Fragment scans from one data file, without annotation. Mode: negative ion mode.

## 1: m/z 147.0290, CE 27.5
strong (>30%): 59.012 71.012 72.992 75.007 85.028 103.058 120.066

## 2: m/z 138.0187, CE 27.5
strong (>30%): 108.021 138.019
medium (5-30%): 111.008
weak (<5%): 109.024

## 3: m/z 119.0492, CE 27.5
strong (>30%): 119.049
medium (5-30%): 65.013 65.997 91.029
weak (<5%): 50.002 59.012 68.013 77.013 92.013 92.024 93.008 93.033

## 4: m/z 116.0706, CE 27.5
strong (>30%): 73.028 116.071
medium (5-30%): 87.044 99.008 99.925
weak (<5%): 59.012 71.013

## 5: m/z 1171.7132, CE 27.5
strong (>30%): 213.149 277.217 299.201 397.135
medium (5-30%): 89.023 101.023 183.138 195.138 379.124 415.145 675.360
weak (<5%): 113.023 125.023 161.045 235.082 300.205 593.281 611.292

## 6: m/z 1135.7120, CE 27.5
strong (>30%): 677.496
medium (5-30%): 83.049 101.023 225.160 451.329 678.500
weak (<5%): 81.033 113.023 161.045

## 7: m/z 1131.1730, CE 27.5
strong (>30%): 271.025 287.019 300.027 301.035 315.015 505.099 521.093 537.088
medium (5-30%): 107.013 139.002 151.003 178.998 203.034 243.030 255.030 299.019 316.022 317.029 332.017 333.023 506.101 519.083

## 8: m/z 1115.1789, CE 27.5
strong (>30%): 271.025 300.027 316.022 505.098 521.093
medium (5-30%): 110.000 139.003 151.003 165.990 178.998 243.029 255.030 287.020 299.019 301.034 317.029 506.102 522.096
weak (<5%): 166.998 227.035 270.017 272.029

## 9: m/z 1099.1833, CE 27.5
strong (>30%): 271.025 300.027 505.098
medium (5-30%): 151.003 243.029 255.030 301.034 506.102

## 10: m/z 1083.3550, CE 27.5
strong (>30%): 300.027 609.146
medium (5-30%): 255.030 271.025 301.034 610.149
weak (<5%): 151.003 243.029

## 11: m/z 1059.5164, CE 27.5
strong (>30%): 133.028 177.018 1059.516
medium (5-30%): 93.033 105.033 111.044 134.036 135.044 137.023 155.034 173.045 178.026 179.034 191.055 277.218 841.476 885.464
weak (<5%): 95.049 139.039 211.133 327.160 351.071

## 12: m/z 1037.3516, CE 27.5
strong (>30%): 257.129 301.119 433.161
medium (5-30%): 89.023 122.060 136.076 149.045 214.123 241.098 242.105 256.122 283.109 559.192 861.315 993.362
weak (<5%): 120.044 134.060 167.034 230.118 258.132 300.112 302.124

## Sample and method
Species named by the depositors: Hemerocallis fulva
Instrument: Q Exactive
Title: Reference metabolome of Hemerocallis fulva, several tissues, redundant spectra removed
